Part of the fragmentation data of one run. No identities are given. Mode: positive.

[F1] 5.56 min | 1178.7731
 Product m/z    Rel. Int.
=========================
     69.0176            3
     90.9766           35
     91.9299            4
    158.9642           42
    226.9518          100
    294.9369            4
    362.9271           15
    430.9117            5
    777.0176            4
   1167.3405            4

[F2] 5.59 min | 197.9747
 Product m/z    Rel. Int.
=========================
     62.9821          100
     89.9240            2
     90.9767           11
    108.1459            2
    115.0074            2
    128.0248            2
    129.9876           89
    130.9906            2
    146.9989            2
    158.1538            3

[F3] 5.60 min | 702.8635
 Product m/z    Rel. Int.
=========================
     90.9766           57
    158.9642           62
    226.9516          100
    227.9555            2
    294.9382            4
    362.9271           12
    430.9149            3

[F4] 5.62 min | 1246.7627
 Product m/z    Rel. Int.
=========================
     90.9764           28
    158.9640           38
    226.9516          100
    362.9257            5
    430.9160            5
    636.4111            5
    746.7239            4
    923.4688            5
    957.4236            6
   1058.1770            4

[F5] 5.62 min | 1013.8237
 Product m/z    Rel. Int.
=========================
     90.9765           44
    129.9877           37
    158.9644           59
    197.9747            8
    220.2147            5
    226.9518          100
    265.9621           60
    430.9120            7
    469.9290            6
    858.7786            5

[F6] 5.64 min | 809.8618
 Product m/z    Rel. Int.
=========================
     62.9821           10
     90.9766           58
    129.9876           79
    158.9641           62
    197.9752           26
    226.9515           85
    265.9622          100
    328.2260            3
    362.9257            9
    401.9361           12

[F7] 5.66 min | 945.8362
 Product m/z    Rel. Int.
=========================
     90.9767           52
    129.9874           58
    158.9644           57
    197.9749           17
    226.9518          100
    265.9621           83
    362.9253           10
    430.9157            6
    469.9242            6
    643.2641            6

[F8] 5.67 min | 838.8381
 Product m/z    Rel. Int.
=========================
     90.9767           42
    158.9642           52
    226.9517          100
    227.9543            1
    294.9386            4
    362.9270           18
    430.9142           10

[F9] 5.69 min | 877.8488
 Product m/z    Rel. Int.
=========================
     90.9766           60
    129.9875           65
    158.9641           51
    197.9746           17
    226.9515          100
    265.9622           85
    362.9255            9
    401.9351           19
    469.9261            6
    478.1816            5

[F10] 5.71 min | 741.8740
 Product m/z    Rel. Int.
=========================
     62.9820            8
     90.9767           44
    129.9877           75
    158.9642           44
    197.9751           17
    198.9561            4
    226.9516           63
    265.9622          100
    362.9251            5
    401.9374            5

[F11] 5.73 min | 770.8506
 Product m/z    Rel. Int.
=========================
     90.9766           47
    158.9641           57
    226.9515          100
    227.9550            2
    294.9380            6
    362.9266           17
    430.9138            5

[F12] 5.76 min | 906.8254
 Product m/z    Rel. Int.
=========================
     90.9766           42
    158.9641           53
    226.9515          100
    227.9564            2
    294.9386            4
    362.9260           17
    430.9143           11

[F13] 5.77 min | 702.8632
 Product m/z    Rel. Int.
=========================
     90.9766           55
    158.9641           62
    226.9515          100
    227.9550            1
    294.9380            5
    362.9264           14
    430.9150            3

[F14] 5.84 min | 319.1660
 Product m/z    Rel. Int.
=========================
     82.9450            3
     90.9766           13
    182.8946            6
    213.1137            1
    237.1131            1
    250.9164            1
    278.1402            1
    319.1661          100

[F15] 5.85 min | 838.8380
 Product m/z    Rel. Int.
=========================
     90.9766           46
    158.9640           56
    226.9514          100
    227.9542            2
    294.9381            3
    362.9263           15
    430.9134           11

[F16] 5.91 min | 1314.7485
 Product m/z    Rel. Int.
=========================
     90.9766           50
    158.9640           49
    226.9515          100
    227.9558            1
    294.9384            2
    362.9262           12
    430.9135            7
    498.9026            3

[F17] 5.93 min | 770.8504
 Product m/z    Rel. Int.
=========================
     90.9766           50
    158.9641           58
    226.9516          100
    227.9553            2
    294.9382            4
    362.9264           16
    430.9134            7

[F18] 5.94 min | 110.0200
 Product m/z    Rel. Int.
=========================
     69.0451            1
     71.9405            2
     72.9373            3
     77.9987            5
     86.0065            3
     87.0041          100
     88.0042            8
     90.9477            2
     96.0093           13
     97.0096            7

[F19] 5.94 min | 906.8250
 Product m/z    Rel. Int.
=========================
     90.9766           38
    158.9641           52
    226.9516          100
    227.9561            2
    294.9387            3
    362.9265           16
    430.9133           12
    498.9020            2

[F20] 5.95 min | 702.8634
 Product m/z    Rel. Int.
=========================
     90.9766           49
    158.9641           57
    226.9515          100
    227.9549            1
    294.9377            4
    362.9265           14
    430.9133            3

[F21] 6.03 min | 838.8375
 Product m/z    Rel. Int.
=========================
     72.9983            3
     90.9766           47
    158.9639           57
    178.8030            4
    226.9515          100
    362.9275           17
    385.9847            5
    415.2872            6
    430.9141            7
    829.0402            4

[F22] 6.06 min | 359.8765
 Product m/z    Rel. Int.
=========================
     64.9778           15
     90.9766          100
    168.9197           44
    170.9194            6
    186.9300           14
    188.9309           26
    208.9125            7
    212.9086            5
    326.8192            6
    336.8043            7

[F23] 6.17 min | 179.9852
 Product m/z    Rel. Int.
=========================
     70.9420           10
     88.9523            6
    111.9683          100
    113.9637           22
    116.9718           19
    129.9789           52
    131.9742           12
    139.9633           19
    139.9876            8
    157.9739           25

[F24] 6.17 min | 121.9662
 Product m/z    Rel. Int.
=========================
     56.9652           29
     62.9294           20
     70.0129           11
     79.0181          100
     88.0232           72
     89.0020            2
     95.0491            2
     97.0284            4
    103.9556            2
    121.9661           30

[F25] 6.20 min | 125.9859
 Product m/z    Rel. Int.
=========================
     67.9352           27
     84.9598          100
     85.9455            9
    102.9482           13
    102.9562           13
    102.9702           25
    103.9559           12
    116.9718           10
    120.9808           13
    121.9665           10

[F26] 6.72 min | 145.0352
 Product m/z    Rel. Int.
=========================
     56.9652            3
     62.9294            9
     84.9598           83
     97.0077            6
    102.9702           22
    103.9555            6
    118.9671            2
    120.9809           11
    121.9661           67
    122.0192          100

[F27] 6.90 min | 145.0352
 Product m/z    Rel. Int.
=========================
     56.9653            3
     62.9294            5
     84.9598          100
     85.9631            2
     97.0077            6
    102.9703           27
    103.9558            3
    120.9809           14
    121.9662           38
    122.0192           91

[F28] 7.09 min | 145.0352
 Product m/z    Rel. Int.
=========================
     56.9653            3
     62.9295            4
     84.9598          100
     97.0076            6
    102.9702           27
    103.9557            3
    118.9675            3
    120.9808           13
    121.9661           33
    122.0192           83

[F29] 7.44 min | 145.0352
 Product m/z    Rel. Int.
=========================
     56.9652            3
     62.9295            4
     84.9598          100
     85.0284            2
     85.9629            3
     97.0077            6
    102.9703           25
    120.9809           15
    121.9661           29
    122.0192           86

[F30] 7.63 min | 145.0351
 Product m/z    Rel. Int.
=========================
     56.9652            3
     62.9294            4
     84.9598          100
     85.9631            2
     97.0076            6
    102.9702           26
    103.9554            2
    120.9808           15
    121.9661           26
    122.0192           86

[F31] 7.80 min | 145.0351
 Product m/z    Rel. Int.
=========================
     56.9652            4
     62.9294            4
     84.9597          100
     85.9632            3
     97.0076            6
    102.9702           28
    103.9555            2
    120.9808           14
    121.9661           26
    122.0192           89

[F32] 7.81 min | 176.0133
 Product m/z    Rel. Int.
=========================
     55.9348           22
     97.0076           25
    106.9919           33
    125.0025          100
    128.9507           75
    135.9454           35
    146.9613           63
    149.0232           17
    153.9558           25
    158.0031           29

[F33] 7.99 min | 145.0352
 Product m/z    Rel. Int.
=========================
     56.9653            4
     62.9294            4
     84.9598          100
     85.9631            2
     97.0075            6
    102.9702           28
    103.9555            3
    120.9808           17
    121.9661           24
    122.0192           86

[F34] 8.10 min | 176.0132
 Product m/z    Rel. Int.
=========================
     55.9348           23
     97.0077           20
    106.9919           33
    125.0026          100
    125.9611           20
    128.9508           76
    135.9453           30
    146.9613           59
    153.9560           28
    158.0028           24

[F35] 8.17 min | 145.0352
 Product m/z    Rel. Int.
=========================
     56.9652            3
     62.9294            3
     84.9598          100
     85.0284            2
     85.9630            4
     97.0076            7
    102.9703           26
    120.9809           16
    121.9662           25
    122.0192           88

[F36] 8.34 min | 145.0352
 Product m/z    Rel. Int.
=========================
     56.9653            3
     62.9294            4
     84.9598          100
     85.0286            2
     97.0076            7
    102.9703           25
    103.9556            2
    120.9808           14
    121.9661           26
    122.0192           86

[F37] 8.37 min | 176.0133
 Product m/z    Rel. Int.
=========================
     55.9349           22
     97.0075           23
    106.9920           35
    125.0025          100
    128.9507           74
    135.9454           33
    146.9613           60
    153.9560           27
    158.0029           22
    176.0135           17

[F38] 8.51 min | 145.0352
 Product m/z    Rel. Int.
=========================
     56.9652            4
     62.9294            3
     81.0701            2
     84.9598          100
     85.9633            3
     97.0076            6
    102.9702           26
    120.9808           16
    121.9661           24
    122.0192           87

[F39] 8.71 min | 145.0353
 Product m/z    Rel. Int.
=========================
     56.9652            4
     62.9294            3
     81.0701            2
     84.9598          100
     85.9633            3
     97.0078            5
    102.9703           25
    120.9808           16
    121.9662           22
    122.0193           87

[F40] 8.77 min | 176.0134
 Product m/z    Rel. Int.
=========================
     55.9349           19
     97.0078           23
    106.9920           36
    125.0027          100
    128.9509           76
    135.9454           33
    146.9615           61
    149.0233           20
    153.9561           28
    158.0029           24

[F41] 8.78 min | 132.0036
 Product m/z    Rel. Int.
=========================
     72.9374          100
     88.0043           10
     90.9477           48
     97.0083           11
     99.0033           27
    107.9506           11
    108.9584           15
    113.9637           76
    122.0192           61
    125.9610           18

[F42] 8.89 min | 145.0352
 Product m/z    Rel. Int.
=========================
     56.9654            3
     62.9295            2
     84.9598          100
     85.0287            2
     85.9632            2
     97.0078            6
    102.9703           26
    120.9808           15
    121.9662           22
    122.0193           85

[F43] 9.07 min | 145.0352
 Product m/z    Rel. Int.
=========================
     56.9654            2
     62.9294            3
     84.9598          100
     85.9631            2
     97.0078            6
    102.9703           27
    120.9809           16
    121.9662           23
    122.0193           89
    138.9916            2

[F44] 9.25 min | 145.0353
 Product m/z    Rel. Int.
=========================
     56.9653            3
     62.9295            2
     84.9599          100
     85.0285            2
     85.9632            2
     97.0077            6
    102.9703           28
    120.9808           12
    121.9662           23
    122.0193           91

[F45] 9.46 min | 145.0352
 Product m/z    Rel. Int.
=========================
     56.9653            3
     62.9295            4
     84.9598          100
     85.0285            2
     85.9633            3
     97.0077            6
    102.9703           25
    120.9809           15
    121.9662           25
    122.0193           96

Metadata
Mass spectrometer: Q Exactive
Method: C18 RP UHPLC positive, Q Exactive
Run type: blank
Title: Neurogerm Core buffer-stored samples.
